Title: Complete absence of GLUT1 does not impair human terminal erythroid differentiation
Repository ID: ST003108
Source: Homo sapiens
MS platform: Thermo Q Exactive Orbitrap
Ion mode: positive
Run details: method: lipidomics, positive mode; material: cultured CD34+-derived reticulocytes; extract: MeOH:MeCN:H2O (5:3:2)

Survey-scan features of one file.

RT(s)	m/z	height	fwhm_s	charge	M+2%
45	201.0627	2.8e4	111	-	-
45	300.8625	2.7e4	14	-	-
45	986.2342	2.7e4	121	-	-
45	366.8918	2.6e4	8	-	-
45	153.1022	2.3e4	104	-	-
45	590.9928	2.2e4	5	-	-
46	410.3257	1.3e5	4	-	-
46	272.2579	1.2e5	4	-	-
46	433.1983	9.2e4	6	-	-
46	185.0820	6.8e4	92	-	-
46	288.9919	6.6e4	17	-	-
46	1116.2422	4.3e4	71	-	-
46	146.0811	3.5e4	88	-	-
46	242.9618	3.4e4	13	-	-
46	143.0551	3.3e4	112	-	-
46	1118.2417	3.1e4	133	-	-
46	173.1285	3.1e4	116	-	-
46	374.9624	2.8e4	10	-	-
46	331.0039	2.5e4	22	-	-
46	135.0028	2.4e4	9	-	-
46	452.9983	2.2e4	13	-	-
46	370.9947	2.1e4	14	-	-
46	378.9312	2.1e4	17	-	-
46	669.2205	1.9e4	28	-	-
48	464.3367	6.3e4	8	-	-
48	233.1490	4.6e4	79	-	-
48	166.0515	4.3e4	70	-	-
48	206.0774	3.6e4	38	-	-
48	184.0455	2.4e4	53	-	-
48	268.0606	1.9e4	30	-	-
49	411.2375	3.9e4	8	-	-
50	200.0229	3.3e4	99	-	-
52	167.0484	6.0e4	75	-	-
52	325.2007	5.5e4	5	-	-
52	244.1030	4.9e4	85	-	-
52	222.0549	4.7e4	65	-	-
52	179.0352	4.4e4	56	-	-
52	315.1905	3.1e4	18	-	-
52	363.1565	2.3e4	39	-	-
52	355.2876	2.1e4	61	-	-
52	225.0719	2.0e4	30	-	-
52	222.0376	2.0e4	35	-	-
52	200.0042	1.9e4	57	-	-
52	286.2377	1.2e4	10	-	-
53	293.2085	8.4e4	22	-	-
53	227.1060	3.7e4	57	-	-
53	168.9896	1.6e4	16	-	-
53	229.0472	1.6e4	10	-	-
54	464.3582	1.1e5	5	-	-
54	469.3137	3.2e4	5	-	-
54	162.0761	1.5e4	9	-	-
55	274.2739	1.2e5	5	-	-
55	271.2266	1.2e5	17	1	-
55	251.1278	7.9e4	7	-	-
55	425.2872	6.6e4	7	-	-
55	441.2610	6.0e4	7	-	-
55	233.1172	5.1e4	5	-	-
55	461.3582	4.5e4	8	-	-
55	337.2348	4.3e4	7	-	-
55	1057.2813	1.7e4	35	1	-
55	743.2390	1.4e4	9	-	-
57	381.2610	1.0e5	7	-	-
57	376.3056	9.6e4	7	-	-
57	397.2355	6.2e4	7	-	-
57	417.3321	5.9e4	7	-	-
57	191.1794	4.9e4	7	-	-
57	170.0942	2.0e4	61	-	-
57	598.2618	1.9e4	9	-	-
57	173.0331	1.2e4	12	-	-
58	379.2478	9.0e4	5	-	-
58	283.1216	4.8e4	5	-	-
58	224.0626	4.3e4	4	-	-
58	182.0317	2.2e4	59	-	-
59	158.0126	5.3e4	90	-	-
59	433.2550	4.2e4	4	-	-
59	253.1800	1.5e4	16	-	-
59	969.2050	1.3e4	12	-	-
61	270.3154	4.7e4	8	-	-
62	380.2792	5.5e4	5	-	-
62	219.1381	2.2e4	6	-	-
62	289.1621	1.8e4	22	-	-
62	132.1020	1.5e4	14	-	-
63	279.2318	1.3e5	10	-	-
63	233.0542	9.1e4	49	-	-
63	183.0615	3.9e4	81	-	-
63	253.2161	3.7e4	17	-	-
63	253.2637	3.7e4	7	-	-
63	241.0257	3.3e4	94	-	-
63	226.1091	2.5e4	49	-	-
63	241.0494	2.5e4	55	-	-
63	319.2248	2.0e4	23	-	-
63	403.2446	1.8e4	10	-	-
63	505.1985	1.3e4	12	-	-
63	188.1281	1.2e4	5	-	-
65	235.2056	3.0e4	14	-	-
65	157.0045	1.6e4	39	-	-
65	249.9074	1.6e4	17	-	-
65	968.2049	1.5e4	9	-	-
65	337.1045	1.4e4	16	-	-
66	186.0794	9.6e4	103	-	-
66	297.0824	8.2e4	7	-	-
66	303.2317	3.8e4	5	-	-
66	299.0617	3.4e4	8	-	-
66	1119.2414	2.0e4	55	-	-
66	279.1943	1.7e4	29	-	-
66	253.1431	1.5e4	8	-	-
66	166.0863	1.5e4	40	-	-
66	221.0870	1.4e4	26	-	-
66	489.2250	1.4e4	8	-	-
67	277.2161	8.3e4	9	-	-
67	295.2267	7.6e4	10	-	-
67	252.2297	7.3e4	5	-	-
67	294.1779	4.7e4	8	-	-
67	317.2082	3.4e4	8	-	-
67	172.9756	2.9e4	74	-	-
67	265.2161	2.7e4	52	-	-
67	696.4437	2.2e4	7	-	-
67	203.0763	2.0e4	61	-	-
67	139.0179	1.6e4	39	-	-
68	163.0753	4.7e4	121	-	-
68	228.2264	3.7e4	51	-	-
68	365.1359	3.1e4	14	-	-
68	249.2049	2.2e4	26	-	-
68	198.9890	1.9e4	29	-	-
68	209.1278	1.4e4	12	-	-
68	210.1488	1.4e4	16	-	-
70	288.2532	4.2e4	59	-	-
70	471.2146	1.6e4	12	-	-
70	1021.3034	1.5e4	13	-	-
70	240.0276	1.3e4	18	-	-
72	378.2401	7.5e4	14	-	-
72	265.1435	4.4e4	39	-	-
72	176.9830	4.1e4	92	-	-
72	1055.2970	1.8e4	50	-	-
72	230.1751	1.5e4	13	-	-
74	235.0498	4.0e4	52	-	-
74	199.0390	2.7e4	66	-	-
74	239.2005	2.3e4	56	-	-
74	174.0310	2.2e4	43	-	-
74	462.2927	2.0e4	25	-	-
74	555.1762	1.5e4	21	-	-
74	174.1125	1.4e4	26	-	-
75	313.1433	1.2e5	67	1	-
75	469.2925	1.2e5	5	-	-
75	335.1252	1.1e5	31	1	-
75	541.3524	9.4e4	9	-	-
75	528.4105	8.2e4	5	-	-
75	248.0651	7.9e4	55	-	-
75	351.0992	4.0e4	29	-	-
75	232.0365	1.8e4	39	-	-
75	262.2528	1.6e4	10	-	-
75	445.1201	1.6e4	46	-	-
75	215.0575	1.4e4	25	-	-
76	241.0858	1.3e5	91	-	-
76	453.3185	1.2e5	5	-	-
76	484.3843	1.0e5	8	-	-
76	190.0120	5.5e4	67	-	-
76	231.0386	5.4e4	55	-	-
76	183.0099	3.6e4	129	-	-
76	151.0965	3.4e4	9	-	-
76	249.0630	3.2e4	68	-	-
76	237.2212	2.7e4	40	-	-
76	217.0257	2.3e4	53	-	-
76	205.1223	2.2e4	14	-	-
76	233.0342	2.1e4	52	-	-
76	173.0961	1.8e4	26	-	-
76	258.0021	1.8e4	34	-	-
78	205.0860	1.2e5	39	1	-
78	440.3582	1.0e5	8	-	-
78	317.1150	7.7e4	8	-	-
78	290.2688	6.0e4	51	-	-
78	281.2474	5.2e4	25	-	-
78	401.3375	4.7e4	4	-	-
78	239.1279	4.1e4	7	-	-
78	163.1481	3.8e4	7	-	-
78	250.0606	3.1e4	67	-	-
78	158.0488	3.1e4	103	-	-
78	185.0857	2.8e4	66	-	-
78	192.0736	2.4e4	16	-	-
78	199.0754	2.4e4	87	-	-
78	210.0842	2.3e4	22	-	-
78	305.2472	2.1e4	7	-	-
78	202.1288	2.1e4	55	-	-
78	337.2127	1.9e4	20	-	-
78	202.9941	1.7e4	52	-	-
78	196.1333	1.6e4	9	-	-
78	191.0098	1.5e4	13	-	-
78	181.0331	1.3e4	13	-	-
79	161.0658	4.9e4	114	-	-
79	273.1849	2.2e4	14	-	-
79	175.0011	1.6e4	42	-	-
80	550.2776	1.2e5	17	1	-
80	396.3320	8.6e4	5	-	-
80	633.1745	4.2e4	33	-	-
80	281.1740	3.0e4	26	-	-
80	507.2855	2.2e4	48	-	-
80	343.1539	1.3e4	9	-	-
80	743.2392	1.2e4	10	-	-
82	398.3264	1.1e5	4	-	-
82	457.3039	5.6e4	7	-	-
